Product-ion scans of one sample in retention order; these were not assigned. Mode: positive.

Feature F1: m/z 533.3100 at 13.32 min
515.3904 100
524.8253 43
473.3328 32
516.2809 30
475.2027 22
497.3618 17
403.1098 16
445.3286 11
487.3571 11
525.4675 10
329.2034 9
521.9941 8
514.4366 8
343.1564 8
433.3384 8
489.3113 7
419.2857 7
498.3188 7

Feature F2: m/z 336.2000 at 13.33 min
319.2580 100
318.2520 96
301.2365 43
222.0927 11
276.2584 10
277.3103 9
123.1622 8
249.1989 8
248.1947 7
278.2780 6
290.3105 6
137.1466 6
138.1768 6
111.0973 6
234.1785 5
135.0994 4
113.1154 4
264.2322 4

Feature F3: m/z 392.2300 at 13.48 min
149.0234 100
150.0266 49
99.0434 12
97.0647 12
167.0331 11
304.0916 7
302.9039 7
153.8904 7
211.8364 5
384.1250 5

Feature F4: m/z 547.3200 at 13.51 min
529.5165 100
530.3409 51
417.3429 32
487.2570 28
528.5281 22
489.3303 16
503.2878 15
512.2546 14
459.2798 13
357.2518 10
511.1449 9
447.2565 9
488.4109 9
427.3188 9
473.2520 8
401.2759 8
538.9120 7
415.2987 6

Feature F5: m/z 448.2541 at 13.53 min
431.2267 100
430.3683 51
318.1643 35
169.0539 27
413.1453 27
141.0795 25
290.1994 21
115.0489 19
123.1106 16
157.1125 16
403.1670 15
289.1673 15
371.2036 14
113.0943 13
388.3027 13
97.0251 12
99.0531 12
429.4044 11

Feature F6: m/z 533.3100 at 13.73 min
515.3510 100
524.8358 68
516.3237 52
473.2932 43
475.3543 24
403.1885 23
497.4263 17
445.2538 16
498.2261 14
459.2031 12
196.2296 11
489.4728 9
487.3596 8
327.2004 8
522.0544 8
405.2727 8
457.3625 7
421.3484 6

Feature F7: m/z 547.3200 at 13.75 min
529.5121 100
530.3561 49
487.3294 22
417.2873 21
528.6794 21
489.4154 17
459.3312 15
538.7463 11
511.3156 11
443.3437 8
305.2016 8
501.4157 8
433.3532 8
512.3948 8
303.2722 6
341.2462 6
485.3828 6
317.2477 6

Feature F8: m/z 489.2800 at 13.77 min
471.3642 100
480.7620 72
472.3079 61
377.1022 31
429.1482 26
401.2172 20
317.1541 20
359.2484 16
431.1797 15
453.3517 13
454.2634 13
443.3983 10
445.4219 8
433.2431 8
412.2080 8
470.3708 7
415.3277 7
335.0820 7

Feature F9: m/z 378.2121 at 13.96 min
378.2135 100
360.2430 47
361.0948 31
99.0492 23
115.0570 19
113.0640 17
157.0511 15
318.2095 15
123.1288 15
97.0716 13
101.1202 11
111.1210 10
248.2908 10
342.3691 10
95.1045 7
142.1154 7
231.1852 7
141.1175 7

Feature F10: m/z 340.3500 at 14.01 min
323.3471 100
305.3351 46
322.3745 13
304.3550 6
303.3239 3
227.2891 3
270.3062 3
242.2638 3
228.2624 2
241.3010 2
255.2758 2
199.1845 2
171.1393 2
185.2406 2
111.1374 2
214.2619 2
283.3542 2
136.1135 2

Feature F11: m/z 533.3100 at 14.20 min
515.4558 100
524.9420 54
473.2808 33
516.3593 32
403.2910 29
475.2490 28
445.4080 20
327.3614 12
457.2945 11
514.5048 10
433.3256 9
498.4488 8
489.3612 8
401.3323 8
521.8226 7
343.2692 7
347.2676 7
474.1030 6

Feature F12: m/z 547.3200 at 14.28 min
530.4312 100
210.0951 99
529.4380 71
227.1964 28
417.2145 17
528.5969 14
489.2334 12
487.3407 11
512.3620 10
459.3461 9
511.2638 9
503.2429 6
262.1902 6
501.1785 5
473.3441 5
443.2626 5
357.2518 5
403.3197 4

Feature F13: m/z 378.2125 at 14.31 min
360.1741 100
361.1221 97
99.0538 66
248.1715 62
113.1392 37
115.0642 32
156.9434 31
141.0723 31
123.0221 27
318.1796 27
101.0922 22
111.0530 22
131.0424 18
171.1962 16
155.1535 15
343.2547 15
290.2783 14
137.0782 14

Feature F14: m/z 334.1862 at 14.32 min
317.1883 100
316.2801 79
101.0609 39
171.0640 37
112.9879 30
299.1212 29
169.1225 24
115.1204 23
149.0790 23
97.1217 22
215.2260 21
306.1872 21
99.0751 19
157.1270 17
274.1080 16
109.1301 16
111.1400 16
167.0913 14

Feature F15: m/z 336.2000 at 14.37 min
318.2046 100
123.0803 67
318.2375 60
97.0650 58
164.1072 40
250.2619 34

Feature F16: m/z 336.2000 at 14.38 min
318.2173 100
319.2437 85
276.1918 33
278.1571 21
222.2290 19
300.3711 17
301.2645 16
115.0605 15
248.2216 15
290.3046 11
285.2666 10
293.1703 10
233.2164 7
113.1248 7
156.9772 7
137.1619 6
97.1149 6
253.3002 6

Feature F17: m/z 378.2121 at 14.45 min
360.2188 100
361.2568 78
115.0555 50
318.2350 41
157.1272 40
113.1161 40
97.1145 36
248.2033 32
343.2016 29
111.0114 28
123.1536 25
171.1359 18
141.0444 18
95.1127 15
290.3011 14
332.2681 12
131.0804 12
159.1547 11

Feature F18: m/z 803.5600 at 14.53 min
219.1744 100
220.1777 74
184.0734 28
221.1809 17
185.0769 2
123.0407 1
137.0566 1
195.0962 1
591.2996 1

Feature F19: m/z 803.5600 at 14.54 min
219.1667 100
220.1321 75
786.4929 73
785.2780 22
221.1378 17
730.5101 11
729.6749 7
203.1358 6
204.1574 3
561.4298 3
562.3986 3
728.8601 3
673.5479 3
506.2708 2
674.4285 2
505.1536 2
560.5416 2
743.4993 2

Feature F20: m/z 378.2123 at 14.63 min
360.1995 100
361.2108 53
99.0652 49
97.1255 43
157.0951 36
115.1521 34
101.1251 26
318.2892 24
248.1473 22
342.4243 17
141.0911 17
123.1258 16
171.1742 15
336.3915 12
301.2755 12
142.1272 11
155.0822 11
230.9628 11

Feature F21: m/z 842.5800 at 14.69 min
842.5889 100
824.7548 33
783.5305 20
825.6514 14
726.2504 13
782.6134 11
833.5086 11
482.0977 11
722.5319 10
405.7870 9
640.4246 9
757.2481 9
593.4273 9
755.5286 8
537.4532 7
350.2418 7
327.1891 7
806.6697 7

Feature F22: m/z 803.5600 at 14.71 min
219.1690 100
786.6132 82
220.1537 80
785.9515 31
730.5397 18
221.2529 18
673.4586 14
785.1216 14
184.0637 8
683.6003 8
743.4906 8
729.2852 6
615.3804 5
413.2921 5
203.2358 5
204.2587 5
745.6686 4
562.3155 4

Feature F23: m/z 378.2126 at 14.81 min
378.2145 100
360.2893 32
361.1502 28
99.0163 24
248.0837 20
111.0674 16
113.1122 15
157.1194 14
123.1371 13
115.0482 13
318.1217 11
141.1598 11
101.0953 9
343.1827 9
142.1280 8
137.1668 7
155.1113 6
109.1324 6

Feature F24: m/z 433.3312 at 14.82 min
275.0749 100
289.0597 100
141.1467 84
433.3272 76
127.0899 74
85.1100 45
416.2353 38
415.3275 30
307.2102 28
293.2096 23
99.1257 17
149.0005 15
321.0559 8
375.3067 5
398.2957 5
322.9619 4
373.0768 4
397.2977 4

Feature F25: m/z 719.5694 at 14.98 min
701.6207 100
184.0286 92
589.4460 7
463.3851 5
659.5991 3
702.6562 2
631.3264 2
683.5996 2
403.2244 2
661.4883 2
531.3856 2
475.3815 1
643.5948 1
645.3621 1
447.3064 1
673.5215 1
684.5298 1

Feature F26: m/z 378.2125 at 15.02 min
360.1955 100
361.2809 62
115.0787 55
157.1187 46
248.0877 40
343.2373 21
141.1696 18
139.1465 18
109.1171 16
195.1632 15
318.3035 11
342.3177 10
137.1400 9
320.2568 9
319.1983 9
121.1352 9
159.1319 9
221.2768 9

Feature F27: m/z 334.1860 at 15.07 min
317.1842 100
316.2251 81
169.1073 36
97.0755 34
101.0911 28
113.0987 24
149.1044 22
115.0627 21
215.1147 20
171.1189 19
109.0892 18
99.0796 17
167.1068 16
274.1511 13
123.1423 12
299.1000 12
157.1889 11
111.1240 11

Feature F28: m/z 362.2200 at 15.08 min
345.1920 100
344.2799 41
99.1029 28
157.1107 20
97.0260 18
113.0928 16
326.1452 15
327.1290 13
101.1158 13
141.1318 12
319.8831 10
115.0523 10
232.1359 9
111.0491 8
302.1287 6
259.3088 6
302.9994 6
295.2298 6

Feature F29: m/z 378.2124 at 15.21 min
360.2085 100
361.2083 85
99.0651 53
115.0487 46
248.1424 43
113.0915 34
123.0158 32
141.0277 31
157.1351 30
101.0724 23
343.2171 20
155.0767 16
318.2221 14
165.1683 11
247.0696 10
95.1224 10
125.0641 10
159.1815 10

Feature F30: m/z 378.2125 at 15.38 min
360.2421 100
361.2643 63
99.0795 50
157.0729 42
248.2354 42
97.1285 41
113.0927 40
115.0149 31
141.1299 27
343.1471 26
111.1325 21
290.2451 19
318.1556 16
109.1507 15
155.1385 15
101.0889 15
171.1805 14
334.3678 12

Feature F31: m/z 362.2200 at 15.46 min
345.1932 100
344.3331 29
99.0960 15
157.1548 12
113.0512 12
327.2571 10
101.1041 9
97.1075 9
115.0794 7
326.2258 6
302.2602 6
232.2122 6
109.1148 5
317.2574 5
169.1349 5
181.1477 5
215.1629 4
318.2488 4

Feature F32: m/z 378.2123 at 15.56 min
360.1542 100
361.1323 66
369.4579 47
97.0855 37
113.0721 37
157.0698 30
115.1017 27
248.2356 26
141.0573 23
343.2090 21
101.0463 18
123.0815 17
318.1960 16
274.1703 13
311.2386 11
127.0551 11
139.0405 10
332.2320 9

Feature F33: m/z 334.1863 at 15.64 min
316.2163 100
317.2226 92
171.0722 27
101.0519 25
109.1150 24
157.0471 22
123.0990 22
169.0604 21
99.0954 20
115.1553 18
298.9636 17
149.1783 15
111.1199 14
274.2354 13
215.1244 12
306.2155 11
167.2103 11
276.2041 10

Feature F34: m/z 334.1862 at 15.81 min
317.2134 100
316.2685 64
101.1366 23
171.1988 20
115.1281 19
169.1603 17
157.1417 16
149.1642 15
187.0403 12
204.1854 11
167.1679 10
276.2256 8
215.1122 7
299.1061 7
141.0925 6
111.1412 6
131.0461 6
292.3371 5

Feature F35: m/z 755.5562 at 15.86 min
184.0734 100
570.5474 21
185.0770 12
124.9997 3
272.2963 2
359.3283 1

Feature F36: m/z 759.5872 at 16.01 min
741.6710 100
700.6464 71
629.4733 60
504.2210 51
729.5310 48
184.1136 46
742.6655 46
701.5359 43
699.7147 34
740.8973 33
505.2317 29
281.1125 28
503.2266 27
618.8633 25
730.3548 25
619.5734 24
502.3694 23
431.0291 22

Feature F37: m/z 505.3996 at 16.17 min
487.3701 100
488.3853 44
445.2783 20
447.2348 16
375.1483 15
417.3501 14
469.4285 14
459.4978 11
496.9339 11
431.3966 9
403.3166 9
319.2578 8
305.3063 7
461.5083 7
391.3094 7
407.2805 6
333.1762 6
363.2622 6

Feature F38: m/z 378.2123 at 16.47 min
360.3828 100
361.2515 78
99.0622 64
115.1438 62
248.2644 52
97.0989 50
113.0659 44
157.1113 41
369.3675 34
111.1446 34
123.1536 29
343.3008 26
141.1150 24
101.0895 22
318.2539 20
320.3762 18
195.1035 18
142.1620 18

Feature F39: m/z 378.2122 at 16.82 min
360.2413 100
361.1998 98
115.0532 43
99.0211 43
157.0197 39
97.0569 39
248.1432 30
318.1097 26
113.0450 24
320.2571 22
123.0978 21
343.3232 21
141.1230 19
101.0995 16
111.0129 14
163.1927 10
231.1185 9
369.1439 9

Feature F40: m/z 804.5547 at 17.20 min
184.0247 100
744.5268 47
745.5305 20
620.5619 5
743.5724 4
787.6412 3
786.6586 2
621.5707 2
785.6448 2
496.4136 1
619.5212 1

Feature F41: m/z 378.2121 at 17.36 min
361.1755 100
360.3038 84
99.0683 50
157.1535 46
343.1747 40
115.0784 38
248.2029 38
113.1373 35
97.1211 35
141.1062 22
139.1050 22
318.3367 17
171.0167 17
159.1100 14
101.1194 12
332.2901 10
231.1866 9
342.2853 9

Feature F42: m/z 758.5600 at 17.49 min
184.0125 100
185.0454 26
186.0657 8
699.4713 2
698.4248 1

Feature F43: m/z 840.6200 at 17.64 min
782.6879 100
781.6150 21
657.5555 11
780.6127 10
822.6312 6
502.4535 5
804.7904 5
655.4387 4
500.3800 3
584.4830 3
823.7792 3
805.6949 2
778.7523 2
478.4329 2
700.1934 2
742.6221 2
820.7859 2
625.2350 2

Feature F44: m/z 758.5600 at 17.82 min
184.0571 100
185.0555 24
186.0538 10

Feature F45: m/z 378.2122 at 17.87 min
360.3544 100
361.2506 67
99.0585 48
115.1027 39
113.1550 32
157.0930 31
248.2666 27
141.1194 26
343.2269 22
137.1317 21
101.1336 20
318.3154 20
342.1193 20
327.2018 14
159.1714 11
155.1619 10
121.1502 10
231.1427 9

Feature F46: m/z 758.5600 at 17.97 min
184.1008 100
185.0240 18
186.0588 5
497.4243 1

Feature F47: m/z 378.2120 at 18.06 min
360.2420 100
361.2043 78
99.1317 55
97.0527 44
113.0416 42
115.0500 38
111.1505 37
248.0713 33
141.0907 31
156.9531 30
318.2188 28
101.0220 25
359.3315 17
317.3891 16
343.1545 15
123.1417 14
142.1373 13
195.1633 12

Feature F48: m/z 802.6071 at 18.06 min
184.0734 100
619.5302 37
619.4634 26
444.2192 24
618.5223 22
146.9817 15
185.0767 12
682.4453 8
683.4524 8
445.2214 7
743.5385 6
503.2942 5
653.4460 4
652.4391 4
124.9999 4
104.1069 3
502.3324 3
720.4611 3

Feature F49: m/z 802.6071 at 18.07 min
743.5209 100
744.5633 51
742.4968 38
184.0638 10
784.6373 9
619.4458 7
759.4165 6
785.6300 6
720.6097 4
767.5415 4
503.3588 4
783.7868 3
502.3278 2
683.5350 2
682.5071 2
672.3325 2
661.6912 2
749.6458 2

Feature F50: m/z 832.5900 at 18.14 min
184.0512 100
773.5505 10
772.5640 6
546.3587 2
526.3322 2
649.6168 2
815.7171 1
355.1324 1
814.7363 1

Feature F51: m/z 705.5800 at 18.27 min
184.0732 100
185.0767 27
186.0775 11
124.9997 2

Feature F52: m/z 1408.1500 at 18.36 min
704.6105 100
703.6781 95
887.6875 94
886.6934 64
888.6906 18
705.5829 18
718.6564 5
717.6536 4
686.7346 3
685.6045 2
807.7201 2
367.2264 1

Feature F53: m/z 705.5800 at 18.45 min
184.0732 100
185.0768 26
186.0775 10
124.9996 3

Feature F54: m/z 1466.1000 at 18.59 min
733.6143 100
732.5977 69
734.5984 51
747.6281 16
746.6486 10
748.6172 8
916.6981 7
917.7800 5
1407.1083 4
915.7214 4
818.6942 2
1406.1372 1
819.7351 1

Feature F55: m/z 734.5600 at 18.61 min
184.0394 100
185.0760 27
186.0468 10

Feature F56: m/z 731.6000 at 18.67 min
184.0733 100
185.0770 26
186.0775 13
124.9995 2
669.9266 1

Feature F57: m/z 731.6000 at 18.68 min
184.0942 100
185.0483 21
186.0408 12
713.6863 10

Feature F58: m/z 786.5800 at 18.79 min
184.0733 100
185.0768 42
186.0776 39
187.0812 8
645.4861 4
124.9997 4
164.0081 2
188.0826 1
127.0035 1
623.5015 1

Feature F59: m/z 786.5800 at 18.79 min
184.0627 100
185.0927 42
186.0760 37
743.5559 23
645.5618 19
187.0602 9
499.3848 1
188.0875 1
529.3462 1

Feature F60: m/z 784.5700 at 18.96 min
184.1172 100
185.0833 19
186.0813 5
724.6837 4
725.5797 2

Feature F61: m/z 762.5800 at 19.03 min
184.0733 100
186.0776 44
185.0769 41
187.0811 10
124.9998 4
127.0042 1
188.0813 1

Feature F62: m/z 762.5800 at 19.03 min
184.0280 100
186.0146 56
185.0390 54
187.0168 16
188.1302 2
504.4355 1
500.3079 1

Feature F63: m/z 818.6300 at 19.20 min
184.0251 100
759.5798 38
760.7458 19
780.7367 18
635.6264 8
791.0192 6
800.7390 5
504.1627 3
777.7657 3
676.7728 2
677.5357 2
781.5776 2
689.9946 2
801.6917 2
532.5640 2
811.3604 2
725.2810 1
784.4647 1

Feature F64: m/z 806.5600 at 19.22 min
623.5009 100
747.4927 56
146.9817 50
806.5667 33
601.5187 27
184.0733 13
465.2375 3
524.3104 1
467.2538 1

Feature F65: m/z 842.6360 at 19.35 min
659.5010 100
184.0732 41
146.9818 34
637.5198 22
783.4888 12
286.0551 5
383.0583 4
772.6071 4
441.7469 4

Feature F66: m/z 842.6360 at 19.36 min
783.5704 100
784.6645 39
659.5377 10
842.6426 6
184.1149 2

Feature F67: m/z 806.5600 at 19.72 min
623.5010 100
747.4929 56
146.9818 41
806.5668 33
601.5187 23
491.2529 3
184.0733 3
550.3269 1

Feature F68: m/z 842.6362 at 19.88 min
784.7145 100
783.6113 37
464.1807 3
781.9589 3
528.4620 3
825.7236 2
458.3901 2
824.7454 2
184.0828 2
529.4007 2
834.4429 2
793.6378 2
767.6600 2
792.3423 2
806.9017 2
613.6355 1
757.7114 1
755.1361 1

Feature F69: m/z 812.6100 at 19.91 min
184.0594 100
185.0639 19
186.0210 3
769.6617 2
523.4568 2
752.6432 1
753.6023 1

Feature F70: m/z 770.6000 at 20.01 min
184.1095 100
185.0434 19
186.0314 3
646.6946 1
483.4384 1

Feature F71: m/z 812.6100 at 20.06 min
184.0464 100
185.0386 20
752.4810 13
753.4909 10
186.0366 3
751.5184 1
523.4104 1
522.4350 1

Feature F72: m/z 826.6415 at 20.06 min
768.7432 100
767.7489 76
767.1239 48
184.0797 29
808.9465 21
462.4918 19
791.6830 18
797.1534 16
794.6803 16
795.7175 15
643.4722 11
797.8419 11
624.7498 11
777.8457 9
664.7657 9
528.4469 9
464.5314 8
641.6840 8

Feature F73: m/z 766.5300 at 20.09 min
625.5186 100
184.0734 78
706.4868 28
707.4911 18
146.9819 17
341.3057 5
582.4931 5
313.2743 4
560.5103 3
95.0854 3
239.2371 3
705.4808 2
561.5168 2
356.2950 2
119.0854 2
583.4991 2
279.2685 2
387.2899 2

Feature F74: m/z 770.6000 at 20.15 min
184.0832 100
185.0421 25
186.0312 6
646.6169 1
629.6921 1

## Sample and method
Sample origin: Homo sapiens
Acquired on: LTQ Velos ETD
Method: LC-MS/MS lipidomics, positive mode
Clinical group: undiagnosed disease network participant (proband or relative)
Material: blood plasma
Project: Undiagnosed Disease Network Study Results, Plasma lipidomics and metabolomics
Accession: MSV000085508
